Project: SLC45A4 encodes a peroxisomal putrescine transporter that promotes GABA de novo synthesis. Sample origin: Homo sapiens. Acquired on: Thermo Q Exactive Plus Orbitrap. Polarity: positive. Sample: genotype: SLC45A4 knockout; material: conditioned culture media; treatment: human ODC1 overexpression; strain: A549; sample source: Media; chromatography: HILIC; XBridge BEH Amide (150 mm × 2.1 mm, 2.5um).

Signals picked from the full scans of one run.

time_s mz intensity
378 245.136 1.0e5
378 299.009 8.3e4
378 300.113 7.3e4
378 265.112 5.6e4
378 321.950 1.7e5
378 177.038 1.5e5
378 504.888 9.1e4
378 313.235 8.6e4
378 620.885 8.6e4
378 242.962 7.5e4
378 180.087 6.7e4
378 308.933 6.6e4
378 306.160 5.4e4
378 177.134 1.8e5
378 546.886 1.4e5
378 201.110 8.2e4
378 229.962 8.0e4
379 233.099 1.5e5
379 484.885 1.0e5
379 654.828 6.7e4
379 377.178 6.2e4
379 205.058 5.4e4
379 295.956 5.3e4
379 239.089 2.1e5
379 522.924 1.9e5
379 241.116 1.5e5
379 228.121 8.8e4
379 269.209 6.3e4
379 187.094 5.0e4
379 105.061 4.9e4
379 169.980 4.3e4
379 233.078 1.9e5
379 212.936 1.3e5
379 263.985 8.1e4
379 289.162 7.7e4
379 304.008 6.9e4
379 208.939 6.8e4
379 630.868 6.6e4
379 403.953 4.6e4
380 227.187 5.9e4
380 199.094 5.0e4
380 257.136 4.5e4
380 99.056 4.2e4
380 155.964 1.6e5
380 274.936 1.3e5
380 424.864 5.9e4
380 198.951 5.8e4
380 119.086 5.0e4
381 215.089 2.7e5
381 104.959 2.4e5
381 524.904 1.7e5
381 252.928 1.5e5
381 358.918 1.3e5
381 422.885 1.2e5
381 181.170 1.1e5
381 486.865 1.1e5
381 548.865 8.9e4
381 360.924 8.1e4
381 202.077 6.5e4
381 345.911 5.7e4
381 281.957 4.8e4
381 402.883 1.6e5
381 302.974 1.4e5
381 464.883 1.1e5
381 248.170 6.9e4
381 265.177 1.6e5
381 340.882 1.4e5
381 526.883 1.3e5
381 577.871 6.4e4
381 632.847 6.0e4
381 319.895 5.4e4
381 377.215 5.2e4
381 333.188 5.1e4
382 144.927 1.5e5
382 112.112 9.8e4
382 570.847 5.9e4
382 253.924 5.4e4
382 608.886 5.2e4
382 306.884 4.7e4
382 282.118 4.4e4
382 380.900 2.8e5
382 129.139 1.5e5
382 152.203 1.3e5
382 206.027 1.1e5
382 161.165 5.0e4
382 129.077 2.0e5
382 160.181 7.9e4
383 286.943 5.4e4
383 363.162 4.6e4
383 319.136 1.2e5
383 269.209 4.0e4
384 239.947 7.1e4
384 290.853 5.0e4
384 279.939 4.3e4
384 121.065 4.2e4
385 134.118 4.8e4
385 351.212 4.3e4
386 275.110 1.4e5
386 184.889 1.8e5
386 224.881 6.8e4
388 155.081 5.3e4
390 103.132 4.9e4
391 176.997 1.4e5
392 100.051 5.5e4
392 202.994 1.5e5
392 157.974 1.1e5
392 141.983 5.3e4
393 139.988 1.4e5
393 240.028 4.6e4
393 195.114 4.7e4
395 216.022 4.5e4
395 200.005 1.9e5
395 181.015 5.0e4
395 401.207 8.0e4
395 258.033 4.9e4
395 203.976 4.1e4
397 176.029 7.0e4
398 419.275 1.5e5
398 240.180 4.2e4
398 204.994 4.9e4
398 94.066 4.2e4
399 114.055 4.9e4
399 135.048 4.4e4
401 119.085 4.3e4
401 139.087 5.2e4
402 144.102 9.8e4
403 119.086 4.1e4
403 127.123 6.5e4
403 98.072 6.2e4
403 141.102 4.5e4
405 167.049 9.5e4
405 101.071 1.6e5
405 202.001 6.4e4
405 159.970 5.1e4
405 222.113 4.1e4
406 139.061 2.2e5
406 231.084 1.8e5
406 145.097 4.8e4
406 158.118 4.4e4
406 226.165 4.4e4
407 146.092 1.5e5
407 111.067 6.8e4
407 247.885 5.2e4
407 200.237 4.7e4
408 182.139 5.3e4
408 150.106 5.3e4
409 119.085 4.3e4
409 163.116 4.2e4
410 157.170 8.1e4
411 182.032 1.7e5
411 199.039 7.5e4
411 158.013 6.4e4
411 76.076 5.3e4
411 183.062 4.5e4
411 220.118 4.1e4
411 214.988 2.4e5
411 185.021 6.2e4
411 291.972 4.7e4
411 550.915 4.5e4
411 268.175 4.0e4
412 176.092 7.3e4
412 222.055 2.7e5
412 589.961 4.6e4
413 186.113 4.5e4
413 570.940 1.3e5
413 573.911 1.1e5
413 100.087 8.8e4
413 556.885 4.7e4
414 588.959 2.3e5
414 586.964 4.7e4
414 115.062 9.3e4
414 218.034 6.5e4
414 106.087 2.5e5
414 125.071 1.8e5
414 184.046 7.8e4
415 114.066 4.2e4
415 198.185 4.2e4
415 538.881 1.7e5
415 256.014 7.6e4
415 512.895 6.2e4
415 567.942 5.4e4
415 256.024 4.5e4
415 200.201 4.1e4
415 206.078 6.8e4
415 244.264 4.3e4
416 573.936 1.9e5
416 164.029 1.6e5
416 315.123 1.1e5
416 225.072 9.7e4
416 614.939 1.5e5
416 553.913 1.2e5
416 579.908 1.0e5
416 539.882 4.6e4
416 322.186 4.2e4
416 126.066 4.2e4
417 139.050 2.0e5
417 214.997 4.0e4
417 266.173 4.0e4
417 187.058 2.6e5
417 156.088 1.9e5
417 597.913 1.2e5
417 576.910 9.1e4
417 385.210 5.5e4
418 535.883 1.4e5
418 366.139 8.9e4
418 595.934 6.2e4
418 172.097 5.1e4
418 168.077 4.4e4
418 221.078 4.2e4
418 213.153 4.1e4
418 141.066 6.1e4
418 495.868 5.3e4
418 584.357 4.7e4
418 206.129 4.2e4
418 74.061 1.5e5
418 182.102 8.9e4
418 89.054 7.1e4
419 245.113 9.5e4
419 392.264 5.0e4
419 406.280 7.2e4
419 160.097 5.6e4
419 165.076 5.1e4
419 203.092 4.2e4
419 119.086 4.4e4
419 220.118 4.2e4
419 99.045 4.0e4
420 210.019 4.2e4
420 230.248 4.1e4
420 250.995 5.2e4
420 292.987 4.4e4
420 138.066 4.2e4
420 123.081 4.1e4
421 227.991 5.7e4
421 168.063 4.6e4
421 128.071 4.2e4
422 178.022 5.8e4
422 88.040 4.4e4
422 149.060 1.8e5
423 188.092 4.0e4
424 116.046 5.7e4
424 113.035 4.2e4
425 206.067 4.1e4
425 205.033 6.4e4
427 203.934 8.8e4
428 130.061 1.1e5
428 254.005 1.7e5
429 163.983 5.8e4
429 76.040 1.0e5
429 369.076 1.0e5
430 90.056 2.8e5
431 347.094 1.8e5
431 180.049 7.2e4
431 193.002 6.7e4
431 208.935 4.6e4
431 391.058 4.5e4
432 123.085 4.0e4
432 234.170 1.1e5
435 247.034 8.1e4
438 232.023 5.5e4
439 360.150 1.9e5
439 195.080 4.3e4
439 226.034 4.0e4
439 249.050 1.2e5
439 264.060 7.0e4
440 269.016 1.3e5
443 208.118 4.1e4
444 330.958 5.2e4
444 350.045 4.9e4
444 276.018 4.4e4
445 273.043 5.9e4
445 327.141 4.1e4
445 131.056 5.0e4
446 153.103 5.2e4
446 158.067 4.1e4
446 104.071 2.0e5
447 108.084 7.8e4
447 213.022 4.8e4
447 220.044 4.7e4
447 267.026 4.3e4
447 139.050 1.3e5
447 393.103 6.5e4
447 230.140 5.1e4
447 628.382 4.7e4
447 392.288 4.6e4
447 123.100 4.2e4
447 459.304 4.2e4
447 188.035 2.0e5
447 253.044 9.9e4
447 229.068 4.0e4
448 181.139 7.7e4
448 207.159 5.3e4
448 393.264 4.5e4
448 363.228 4.5e4
448 282.118 4.4e4
448 147.135 1.9e5
448 130.002 1.1e5
448 540.330 5.3e4
448 380.254 5.2e4
448 302.196 4.9e4
449 147.019 2.8e5
449 399.178 9.5e4
449 108.096 5.7e4
449 310.222 5.0e4
449 205.143 4.4e4
449 80.050 1.7e5
449 129.066 7.8e4
449 184.133 4.1e4
449 360.095 4.1e4
449 274.274 7.9e4
449 584.356 7.1e4
449 116.046 6.2e4
449 119.086 5.6e4
449 109.102 5.5e4
449 185.165 5.0e4
449 85.029 4.8e4
449 155.154 4.0e4
450 505.161 1.6e5
450 246.976 4.5e4
450 273.167 4.5e4
450 214.988 4.5e4
450 369.223 4.0e4
450 116.082 7.7e4
450 132.057 6.6e4
450 474.291 5.3e4
450 349.065 5.2e4
450 154.102 4.4e4
450 226.165 4.3e4
450 182.067 1.1e5
450 477.162 7.9e4
450 502.179 6.9e4
450 186.036 6.7e4
450 499.144 6.4e4
450 170.137 6.0e4
450 268.983 5.5e4
450 180.095 5.4e4
450 415.053 5.2e4
450 438.036 4.9e4
450 138.066 4.2e4
450 355.233 4.0e4
451 205.130 2.4e5
451 293.145 1.7e5
451 110.109 1.1e5
451 187.030 8.8e4
451 230.114 5.5e4
451 507.291 5.4e4
451 185.081 5.2e4
451 296.170 4.9e4
451 377.131 4.7e4
451 225.196 4.6e4
451 128.071 4.3e4
451 207.123 4.0e4
451 288.290 1.7e5
451 139.050 1.1e5
451 100.040 5.6e4
452 237.196 9.5e4
452 226.050 4.6e4
452 203.092 4.5e4
452 483.179 4.2e4
452 378.092 7.1e4
452 517.190 5.7e4
452 141.102 4.0e4
452 209.173 4.0e4
452 354.113 1.7e5
452 224.186 6.4e4
452 157.050 5.3e4
452 402.233 4.8e4
452 605.086 4.8e4
452 158.096 4.7e4
452 206.125 4.6e4
452 328.063 4.5e4
452 360.223 4.5e4
452 293.196 4.3e4
452 227.089 4.3e4
452 168.989 4.2e4
453 437.035 1.9e5
453 102.075 1.5e5
453 401.207 1.2e5
453 331.092 8.4e4
453 379.032 7.4e4
453 150.084 6.2e4
453 524.161 6.2e4
453 376.095 5.7e4
453 430.265 5.4e4
453 202.144 5.0e4
453 316.131 4.6e4
453 263.017 4.3e4
453 305.158 4.0e4
453 252.095 1.9e5
453 146.118 1.3e5
453 207.014 1.0e5
453 353.074 5.6e4
453 350.327 4.8e4
453 584.858 4.7e4
453 170.056 1.2e5
453 130.098 1.2e5
453 527.143 1.2e5
453 252.171 1.0e5
453 371.047 8.3e4
453 561.154 5.8e4
453 375.061 4.7e4
